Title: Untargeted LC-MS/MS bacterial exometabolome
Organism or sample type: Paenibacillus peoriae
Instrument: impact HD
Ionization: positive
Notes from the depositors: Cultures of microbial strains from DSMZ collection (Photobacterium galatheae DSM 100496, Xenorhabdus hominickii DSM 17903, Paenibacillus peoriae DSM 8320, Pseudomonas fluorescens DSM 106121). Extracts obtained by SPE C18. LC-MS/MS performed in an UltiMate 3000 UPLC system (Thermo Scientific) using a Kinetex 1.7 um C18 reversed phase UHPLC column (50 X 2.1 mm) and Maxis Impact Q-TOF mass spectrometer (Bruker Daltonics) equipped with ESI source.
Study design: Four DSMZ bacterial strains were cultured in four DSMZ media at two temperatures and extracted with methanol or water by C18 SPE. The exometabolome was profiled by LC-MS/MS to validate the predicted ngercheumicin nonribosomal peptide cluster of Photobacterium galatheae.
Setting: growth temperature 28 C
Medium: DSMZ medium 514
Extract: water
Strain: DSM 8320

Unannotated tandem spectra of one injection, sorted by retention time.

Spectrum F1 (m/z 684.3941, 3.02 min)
+++, > 20 %: [215.114 230.090 243.113 356.206]
++, 5–20 %: [86.049 171.046 231.094 244.114 357.205 455.283]

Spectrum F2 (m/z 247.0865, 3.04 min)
+++, > 20 %: [130.027 132.043 142.030 146.026 159.059 170.030 188.043]
++, 5–20 %: [118.025 143.036 144.045]

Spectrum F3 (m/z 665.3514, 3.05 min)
+++, > 20 %: [136.039 240.077 242.127 243.113 249.138 258.091 260.142 277.136 372.169 406.190]

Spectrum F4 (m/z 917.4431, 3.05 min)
+++, > 20 %: [430.185 917.444]
++, 5–20 %: [171.045 260.105 284.141 431.189 460.249 488.247 713.352 714.355]

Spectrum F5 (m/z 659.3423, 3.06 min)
+++, > 20 %: [245.092]
++, 5–20 %: [120.041 177.073 217.108 229.130 246.100 268.149 281.095 415.222 489.234]

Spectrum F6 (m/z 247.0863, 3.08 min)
+++, > 20 %: [130.028 132.043 144.046 146.026 159.059 170.029 186.900 188.044]
++, 5–20 %: [147.028 160.061]

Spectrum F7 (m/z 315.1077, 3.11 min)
+++, > 20 %: [104.990 149.026 194.974]
++, 5–20 %: [98.933 116.947 134.962 150.029 152.974 176.957 212.985]

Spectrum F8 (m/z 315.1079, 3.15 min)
+++, > 20 %: [104.991 134.960 149.026 194.973]
++, 5–20 %: [98.931 116.946 150.031 152.973 212.986 214.996]

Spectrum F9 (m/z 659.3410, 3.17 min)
+++, > 20 %: [141.067 169.067 227.080 344.168 659.343]
++, 5–20 %: [120.042 199.081 247.108 345.176 491.245]

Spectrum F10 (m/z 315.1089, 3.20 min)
+++, > 20 %: [98.931 104.991 149.025 194.972 212.985]
++, 5–20 %: [116.947 134.960 150.030 152.973 176.959]

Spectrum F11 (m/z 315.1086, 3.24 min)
+++, > 20 %: [104.991 149.026 194.972]
++, 5–20 %: [98.931 116.945 134.960 150.029 176.960 195.975 212.986]

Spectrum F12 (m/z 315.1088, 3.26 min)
+++, > 20 %: [104.991 134.959 149.025 194.973]
++, 5–20 %: [98.931 116.945 150.030 152.974 176.960 212.987]

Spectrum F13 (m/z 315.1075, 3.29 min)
+++, > 20 %: [98.931 104.990 149.025 194.972 212.985]
++, 5–20 %: [116.945 134.960 150.030 152.973 178.993]

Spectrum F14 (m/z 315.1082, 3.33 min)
+++, > 20 %: [98.931 104.991 149.025 194.972]
++, 5–20 %: [116.946 134.961 150.028 152.975 176.959 212.986]

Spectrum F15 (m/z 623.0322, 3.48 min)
+++, > 20 %: [477.983 540.003 558.014 623.032]
++, 5–20 %: [393.962 413.969 415.963 455.981 475.989 541.006]

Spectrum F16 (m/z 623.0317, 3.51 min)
+++, > 20 %: [477.984 540.003 558.014 623.032]
++, 5–20 %: [393.960 413.967 415.964 455.979 475.988 541.006]

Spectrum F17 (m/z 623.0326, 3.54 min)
+++, > 20 %: [477.984 540.004 558.013 623.032]
++, 5–20 %: [393.960 413.968 415.964 455.982 475.988 541.006]

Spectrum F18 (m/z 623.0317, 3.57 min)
+++, > 20 %: [477.985 540.003 558.015 623.032]
++, 5–20 %: [393.959 413.968 415.964 455.980 475.988 541.005]

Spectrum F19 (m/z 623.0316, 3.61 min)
+++, > 20 %: [477.983 540.003 558.013 623.032]
++, 5–20 %: [331.938 393.961 413.967 415.963 455.979 475.989]

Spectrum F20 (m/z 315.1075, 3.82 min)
+++, > 20 %: [104.990 149.026 194.973 212.985]
++, 5–20 %: [98.930 116.945 134.960 150.030 152.975 176.959]

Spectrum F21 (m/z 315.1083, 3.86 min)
+++, > 20 %: [104.992 149.026 176.961 194.972 212.984]
++, 5–20 %: [98.931 116.946 134.959 150.030 152.978]

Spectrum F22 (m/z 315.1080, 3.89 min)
+++, > 20 %: [98.930 104.991 116.945 149.025 194.972 212.987]
++, 5–20 %: [134.959 150.030 152.974 176.960]

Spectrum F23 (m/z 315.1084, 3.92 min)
+++, > 20 %: [98.931 104.991 149.025 194.973]
++, 5–20 %: [116.945 134.960 150.031 152.972 176.959 212.987]

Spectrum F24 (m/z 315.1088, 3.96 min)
+++, > 20 %: [104.991 149.026 194.973]
++, 5–20 %: [98.932 116.947 134.960 150.030 152.975 176.961 212.986]

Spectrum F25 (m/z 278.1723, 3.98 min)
+++, > 20 %: [91.008 105.027 117.030 155.053 179.056 191.058 205.075 218.085 233.110 278.173]

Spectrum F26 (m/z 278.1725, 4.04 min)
+++, > 20 %: [91.009 105.027 117.030 155.052 179.055 191.057 205.075 218.085 233.110 278.173]

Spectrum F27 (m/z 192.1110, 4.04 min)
+++, > 20 %: [91.008 119.010]
++, 5–20 %: [109.024 120.013 130.926 132.923 134.962 135.007 148.936 150.933]

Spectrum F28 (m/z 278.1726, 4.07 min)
+++, > 20 %: [91.009 105.027 117.030 155.053 179.056 191.057 205.075 218.084 233.110 278.173]

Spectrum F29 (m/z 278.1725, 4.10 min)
+++, > 20 %: [91.009 105.027 117.030 155.052 179.056 191.058 205.075 218.085 233.111 278.172]

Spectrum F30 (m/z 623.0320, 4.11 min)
+++, > 20 %: [477.984 540.002 558.015 623.033]
++, 5–20 %: [331.939 393.959 413.968 415.964 455.980 475.989]

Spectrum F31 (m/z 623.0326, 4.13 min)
+++, > 20 %: [477.985 540.003 558.015 623.032]
++, 5–20 %: [393.961 413.967 415.966 455.981 475.987 541.005]

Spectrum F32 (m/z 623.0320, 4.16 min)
+++, > 20 %: [477.984 540.003 558.013 623.032]
++, 5–20 %: [393.961 413.967 415.964 455.979 475.988 541.008]

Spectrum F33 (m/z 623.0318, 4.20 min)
+++, > 20 %: [477.984 540.004 558.014 623.032]
++, 5–20 %: [393.961 413.970 415.966 455.982 475.988 541.008]

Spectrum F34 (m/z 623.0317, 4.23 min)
+++, > 20 %: [477.984 540.003 558.016 623.032]
++, 5–20 %: [331.941 393.960 413.967 415.965 455.981 475.988]

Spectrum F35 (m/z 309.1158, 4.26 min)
+++, > 20 %: [309.116]
++, 5–20 %: [170.924 188.938 190.937]
+, ≤ 5 %: [80.900 104.995 136.036 152.911 207.035 248.948]

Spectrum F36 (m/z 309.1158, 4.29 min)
+++, > 20 %: [309.116]
++, 5–20 %: [152.912 170.923 188.939]
+, ≤ 5 %: [74.878 154.908 154.952 190.936 190.993 206.959]

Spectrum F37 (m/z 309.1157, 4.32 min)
+++, > 20 %: [188.940 309.115]
++, 5–20 %: [152.911 170.925]
+, ≤ 5 %: [78.970 110.030 119.044 154.907 187.000 206.951]

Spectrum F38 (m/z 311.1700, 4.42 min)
+++, > 20 %: [153.021 191.081 209.092]
++, 5–20 %: [111.003 149.024 170.927 181.016 210.095 219.078 237.089]

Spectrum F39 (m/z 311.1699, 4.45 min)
+++, > 20 %: [153.020 209.092]
++, 5–20 %: [111.003 181.092 191.078 210.094 237.090]
+, ≤ 5 %: [125.020 154.025 192.087]

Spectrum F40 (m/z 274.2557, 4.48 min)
+++, > 20 %: [274.255]
++, 5–20 %: [70.014 88.027 98.931 102.048 116.947 134.961 152.977 194.975 256.247]

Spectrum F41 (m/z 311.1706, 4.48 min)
+++, > 20 %: [153.022 209.093]
++, 5–20 %: [111.002 111.041 135.008 170.926 188.941 191.081 210.095 237.090]

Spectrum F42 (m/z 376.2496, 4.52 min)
+++, > 20 %: [292.186 302.170 376.249]
++, 5–20 %: [209.103 218.106 275.157 293.171 303.174]
+, ≤ 5 %: [208.119 358.237]

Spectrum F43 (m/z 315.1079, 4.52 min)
+++, > 20 %: [104.991 149.026 194.973 268.078]
++, 5–20 %: [98.932 109.062 116.946 134.961 178.990 212.988]

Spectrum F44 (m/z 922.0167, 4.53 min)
+++, > 20 %: [922.015]
++, 5–20 %: [398.239]
+, ≤ 5 %: [172.968 338.257]

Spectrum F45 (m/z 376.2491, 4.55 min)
+++, > 20 %: [292.186 302.171 376.250]
++, 5–20 %: [209.103 218.105 275.157 293.170 303.175]
+, ≤ 5 %: [208.119 358.238]

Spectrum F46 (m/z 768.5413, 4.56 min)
+++, > 20 %: [376.249 398.232]
++, 5–20 %: [377.252 394.261]
+, ≤ 5 %: [393.272]

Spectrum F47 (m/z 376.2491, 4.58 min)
+++, > 20 %: [209.103 292.185 302.170 376.248]
++, 5–20 %: [208.119 218.103 275.157 293.171 303.173]
+, ≤ 5 %: [358.239]

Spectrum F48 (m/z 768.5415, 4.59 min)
+++, > 20 %: [376.250 398.232]
++, 5–20 %: [377.254 393.279 394.261]
+, ≤ 5 %: [378.254 399.234]

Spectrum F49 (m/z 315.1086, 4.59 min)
+++, > 20 %: [149.026 268.078]
++, 5–20 %: [85.054 95.040 97.055 104.992 109.059 150.027 194.970 212.989]

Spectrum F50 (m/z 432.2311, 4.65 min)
+++, > 20 %: [107.043 119.046 135.044]
++, 5–20 %: [91.008 120.050 136.047 147.030]
+, ≤ 5 %: [84.033 133.027 186.971]

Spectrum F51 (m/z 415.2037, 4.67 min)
+++, > 20 %: [119.046 135.042]
++, 5–20 %: [80.898 97.020 107.043 120.048 129.017 294.939 351.168]

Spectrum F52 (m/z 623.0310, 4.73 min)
+++, > 20 %: [477.982 540.003 558.013 623.031]
++, 5–20 %: [393.960 413.971 415.963 455.981 475.989 541.004]

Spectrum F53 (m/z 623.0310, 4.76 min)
+++, > 20 %: [477.984 540.003 558.014 623.033]
++, 5–20 %: [393.961 413.968 415.962 455.981 475.989 541.004]

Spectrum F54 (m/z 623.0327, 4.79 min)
+++, > 20 %: [477.983 540.003 558.016 623.033]
++, 5–20 %: [393.960 413.968 415.964 455.980 475.988 541.004]

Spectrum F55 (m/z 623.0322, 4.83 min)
+++, > 20 %: [477.984 540.004 558.015 623.032]
++, 5–20 %: [393.960 413.968 415.964 455.982 475.988 541.003]

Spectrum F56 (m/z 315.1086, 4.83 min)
+++, > 20 %: [104.991 149.026]
++, 5–20 %: [86.997 116.945 150.028 176.960 194.972 212.985 225.020 256.246]

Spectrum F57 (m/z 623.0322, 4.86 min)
+++, > 20 %: [477.984 540.003 558.013 623.032]
++, 5–20 %: [393.962 413.969 415.964 455.981 475.988 541.005]

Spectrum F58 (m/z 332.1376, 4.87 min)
+++, > 20 %: [104.990 149.026]
++, 5–20 %: [150.030 225.019]
+, ≤ 5 %: [105.994 194.971]

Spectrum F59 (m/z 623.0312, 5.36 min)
+++, > 20 %: [477.984 540.004 558.014 623.030]
++, 5–20 %: [393.959 413.968 415.966 455.982 475.988 541.007]

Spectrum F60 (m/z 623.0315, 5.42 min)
+++, > 20 %: [475.987 477.984 540.003 558.015 623.033]
++, 5–20 %: [393.960 413.968 415.964 455.984 541.012]

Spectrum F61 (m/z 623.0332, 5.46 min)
+++, > 20 %: [477.984 540.002 558.014 623.033]
++, 5–20 %: [351.949 393.961 415.964 455.981 475.989 541.006]

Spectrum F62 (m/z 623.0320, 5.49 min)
+++, > 20 %: [477.985 540.002 558.014 623.032]
++, 5–20 %: [393.960 415.959 455.981 457.978 475.991 541.007]

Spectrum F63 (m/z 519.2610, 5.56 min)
+++, > 20 %: [519.258]
++, 5–20 %: [128.916 517.366 517.474]
+, ≤ 5 %: [104.954 186.968 203.043 337.093]

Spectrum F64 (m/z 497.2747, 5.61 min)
+++, > 20 %: [441.208 497.275]
++, 5–20 %: [104.950]
+, ≤ 5 %: [212.215]

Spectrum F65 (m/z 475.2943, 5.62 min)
+++, > 20 %: [251.027 307.094 363.159 364.163 473.340]
++, 5–20 %: [104.950 252.026 308.099 365.165 419.227]

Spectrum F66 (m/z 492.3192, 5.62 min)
+++, > 20 %: [251.028 307.095 363.161 364.164 419.225]
++, 5–20 %: [128.916 244.936 252.029 308.094 475.294]

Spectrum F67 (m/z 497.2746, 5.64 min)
+++, > 20 %: [441.210 497.276]
++, 5–20 %: [104.950 128.916 253.043 364.163 442.210]
+, ≤ 5 %: [80.900 105.951 120.947]

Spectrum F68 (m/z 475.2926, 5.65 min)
+++, > 20 %: [251.027 307.094 308.099 363.163]
++, 5–20 %: [252.030 309.188 337.091 364.162 473.314 473.341]

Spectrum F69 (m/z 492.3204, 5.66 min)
+++, > 20 %: [251.027 307.095 363.161 364.164 419.229]
++, 5–20 %: [104.950 308.094 420.231 475.295]

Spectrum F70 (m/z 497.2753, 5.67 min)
+++, > 20 %: [441.209 497.276]
++, 5–20 %: [365.166 442.217]
+, ≤ 5 %: [104.949 128.915 186.965 307.091 308.098 385.147]

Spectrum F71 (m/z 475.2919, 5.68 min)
+++, > 20 %: [251.026 307.094 363.161]
++, 5–20 %: [252.028 308.098 364.164 419.228]
+, ≤ 5 %: [174.986 269.035 473.344]

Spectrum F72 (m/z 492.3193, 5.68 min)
+++, > 20 %: [251.027 307.095 363.161 364.164 419.227]
++, 5–20 %: [308.095 420.231 475.290]
+, ≤ 5 %: [252.031 365.167]

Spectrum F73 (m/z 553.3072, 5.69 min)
+++, > 20 %: [251.027 307.093 363.162 364.166 419.229 550.628]
++, 5–20 %: [420.230 475.288 497.276 551.625]

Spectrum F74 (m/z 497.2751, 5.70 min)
+++, > 20 %: [441.210 497.275]
++, 5–20 %: [365.166 442.212]
+, ≤ 5 %: [104.949 186.965 252.030 253.034 308.099 364.163]

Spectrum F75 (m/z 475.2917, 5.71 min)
+++, > 20 %: [251.026 307.094 363.162]
++, 5–20 %: [252.029 308.096 364.161]
+, ≤ 5 %: [365.164 419.228]

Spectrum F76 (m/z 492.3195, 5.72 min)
+++, > 20 %: [251.027 307.094 363.159 419.225]
++, 5–20 %: [308.096 364.166 420.228]
+, ≤ 5 %: [365.165 475.299]

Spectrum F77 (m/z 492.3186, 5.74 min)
+++, > 20 %: [251.028 307.094 363.161 364.166]
++, 5–20 %: [252.032 308.098 419.227 420.231]
+, ≤ 5 %: [104.949 365.171]

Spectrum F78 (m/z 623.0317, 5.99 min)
+++, > 20 %: [477.984 540.004 558.014 623.032]
++, 5–20 %: [228.962 393.962 415.965 455.983 475.983 541.004]

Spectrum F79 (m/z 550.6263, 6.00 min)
+++, > 20 %: [550.626]
++, 5–20 %: [184.861 307.091 363.162]
+, ≤ 5 %: [244.822 246.908 298.333]

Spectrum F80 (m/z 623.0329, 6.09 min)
+++, > 20 %: [477.983 540.003 558.016 623.031]
++, 5–20 %: [393.961 413.971 415.963 455.980 475.987 541.013]

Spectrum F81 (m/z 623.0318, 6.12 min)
+++, > 20 %: [540.003 558.012 623.032]
++, 5–20 %: [331.940 351.950 393.961 413.969 455.980 475.988 477.983]

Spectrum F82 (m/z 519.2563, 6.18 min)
+++, > 20 %: [519.257]
++, 5–20 %: [104.951]
+, ≤ 5 %: [123.078 128.917 184.857 184.951 186.968 517.263 517.373 517.465]

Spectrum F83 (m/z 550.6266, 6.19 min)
+++, > 20 %: [550.626]
++, 5–20 %: [184.860 242.825 299.043 355.057]
+, ≤ 5 %: [134.967 186.965 223.039 225.019 363.157]

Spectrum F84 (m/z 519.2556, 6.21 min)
+++, > 20 %: [519.257]
+, ≤ 5 %: [104.949 149.011 184.855 186.967 228.957 517.371]

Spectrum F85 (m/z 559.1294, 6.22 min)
+++, > 20 %: [357.059 559.128]
++, 5–20 %: [184.862 186.965 225.033 228.960 286.995 299.044 301.044 358.052]

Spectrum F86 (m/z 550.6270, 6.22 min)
+++, > 20 %: [223.039 225.021 299.045 355.058 550.625]
++, 5–20 %: [80.899 184.860 284.993 356.051]
+, ≤ 5 %: [359.017]

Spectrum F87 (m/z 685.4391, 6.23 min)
+++, > 20 %: [519.260 685.437]
++, 5–20 %: [121.024 123.002 163.079 228.955 242.830 337.095 520.268 683.407]

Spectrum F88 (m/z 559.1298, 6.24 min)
+++, > 20 %: [559.130]
++, 5–20 %: [184.861 223.041 225.035 228.960 286.990 299.046 300.049 301.044 357.052]

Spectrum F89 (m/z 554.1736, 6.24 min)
+++, > 20 %: [223.040 225.020 284.991 299.045 355.059 356.060 551.631]
++, 5–20 %: [224.040 357.057 371.092]

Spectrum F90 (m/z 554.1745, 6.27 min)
+++, > 20 %: [223.041 225.021 284.992 299.046 300.047 355.058 356.059 371.089 551.633]
++, 5–20 %: [357.057]

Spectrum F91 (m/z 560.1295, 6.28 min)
+++, > 20 %: [184.860 301.198 560.130]
++, 5–20 %: [226.040 228.961 242.825 301.040 357.057 358.064 359.056]

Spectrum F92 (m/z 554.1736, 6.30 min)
+++, > 20 %: [223.040 225.019 284.993 299.045 355.059 356.058 551.630]
++, 5–20 %: [224.040 357.057 550.628]

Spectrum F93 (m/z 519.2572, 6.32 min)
+++, > 20 %: [519.257]
++, 5–20 %: [184.861]
+, ≤ 5 %: [104.951 123.007 123.076 128.915 265.083 444.380 447.395 517.381]

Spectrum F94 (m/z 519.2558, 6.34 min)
+++, > 20 %: [519.257]
++, 5–20 %: [104.950 184.861]
+, ≤ 5 %: [128.915 186.965 193.097 228.964 242.827 446.392 517.362]

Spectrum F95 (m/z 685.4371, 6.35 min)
+++, > 20 %: [685.439]
++, 5–20 %: [519.254]
+, ≤ 5 %: [184.863 228.963 404.741 520.258 553.345]

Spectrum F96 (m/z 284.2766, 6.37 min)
+++, > 20 %: [284.277]
++, 5–20 %: [83.042 88.029 93.024 102.047 110.056 149.095 240.248 282.282]

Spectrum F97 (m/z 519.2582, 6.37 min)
+++, > 20 %: [519.257]
+, ≤ 5 %: [104.949 123.004 123.076 184.863 242.825 444.372 516.397 517.349 517.374]

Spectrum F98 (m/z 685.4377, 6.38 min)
+++, > 20 %: [685.438]
++, 5–20 %: [184.863 519.258 520.254]
+, ≤ 5 %: [228.962 337.093 345.154 383.198 406.749]

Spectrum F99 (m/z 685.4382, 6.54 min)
+++, > 20 %: [685.438]
+, ≤ 5 %: [107.925 184.860 242.826 274.979 284.791 519.260 520.259]

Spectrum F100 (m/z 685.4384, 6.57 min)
+++, > 20 %: [685.440]
++, 5–20 %: [184.860 519.258]
+, ≤ 5 %: [223.072 242.826 263.056 284.798 346.777 520.256 683.439]

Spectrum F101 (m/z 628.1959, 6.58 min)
+++, > 20 %: [223.040 225.020 284.993 299.047 355.058 356.057 359.018 371.091]
++, 5–20 %: [224.039 357.056]

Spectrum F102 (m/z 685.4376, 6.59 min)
+++, > 20 %: [685.438]
++, 5–20 %: [519.257]
+, ≤ 5 %: [184.861 185.860 284.796 295.133 339.134 346.774 520.265 683.500]

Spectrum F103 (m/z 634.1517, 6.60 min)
+++, > 20 %: [634.150]
++, 5–20 %: [224.037 286.991 300.042 301.041 302.042 356.058 357.054 358.058 361.014]

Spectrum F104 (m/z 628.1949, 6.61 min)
+++, > 20 %: [223.040 225.020 284.992 299.046 300.046 355.058 356.059 357.056 359.016 371.092]

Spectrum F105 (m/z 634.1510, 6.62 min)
+++, > 20 %: [634.153]
++, 5–20 %: [223.042 224.039 225.038 300.045 301.045 346.776 356.057 357.055 358.058]

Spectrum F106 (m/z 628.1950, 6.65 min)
+++, > 20 %: [223.040 225.020 284.992 299.045 300.046 355.058 356.058 357.060 359.018 371.090]

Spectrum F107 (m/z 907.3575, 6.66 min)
+++, > 20 %: [907.356]
+, ≤ 5 %: [175.103 181.056 247.146 337.091 446.706 449.277 886.378 887.376 888.381]

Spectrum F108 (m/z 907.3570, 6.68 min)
+++, > 20 %: [907.356]
+, ≤ 5 %: [184.861 197.052 247.148 446.707 584.394 685.440 886.377 887.386]

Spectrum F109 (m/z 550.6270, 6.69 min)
+++, > 20 %: [550.627]
+, ≤ 5 %: [184.861 186.966 251.106 266.873 289.124 298.330 329.147 469.279 548.624]

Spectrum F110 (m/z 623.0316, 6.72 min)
+++, > 20 %: [477.984 540.005 558.009 623.036]
++, 5–20 %: [184.859 393.958 415.965 455.980 475.987 541.009]

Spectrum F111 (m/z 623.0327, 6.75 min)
+++, > 20 %: [477.984 540.000 558.012 623.033]
++, 5–20 %: [184.858 351.943 393.961 413.969 455.983 475.990]

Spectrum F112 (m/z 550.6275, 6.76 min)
+++, > 20 %: [550.627]
++, 5–20 %: [184.861 413.256]
+, ≤ 5 %: [123.004 242.826 284.801 298.329 348.880 363.159 547.423]

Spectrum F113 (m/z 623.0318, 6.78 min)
+++, > 20 %: [477.983 540.002 558.011 623.032]
++, 5–20 %: [184.862 351.947 393.955 415.964 455.984 475.988]

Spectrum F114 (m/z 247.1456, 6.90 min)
+++, > 20 %: [124.048 148.053]
++, 5–20 %: [80.898 107.016 107.928 125.047 165.081 184.863]

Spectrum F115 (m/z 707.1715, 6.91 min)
+++, > 20 %: [707.171]
++, 5–20 %: [223.041 299.045 301.040 357.056]
+, ≤ 5 %: [184.867 225.019 355.057 356.053 361.021]

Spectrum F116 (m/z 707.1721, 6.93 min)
+++, > 20 %: [707.172]
++, 5–20 %: [284.991 299.048 355.057 357.055 359.015 361.013 373.088]
+, ≤ 5 %: [223.038 356.059]

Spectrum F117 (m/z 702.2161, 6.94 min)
+++, > 20 %: [223.039 284.992 299.045 355.058 356.061 359.017 371.089 429.080]
++, 5–20 %: [300.046 357.056]

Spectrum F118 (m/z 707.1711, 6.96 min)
+++, > 20 %: [707.171]
++, 5–20 %: [223.040 299.046 301.042 355.055 356.059 357.056 372.094]
+, ≤ 5 %: [184.860 284.994]
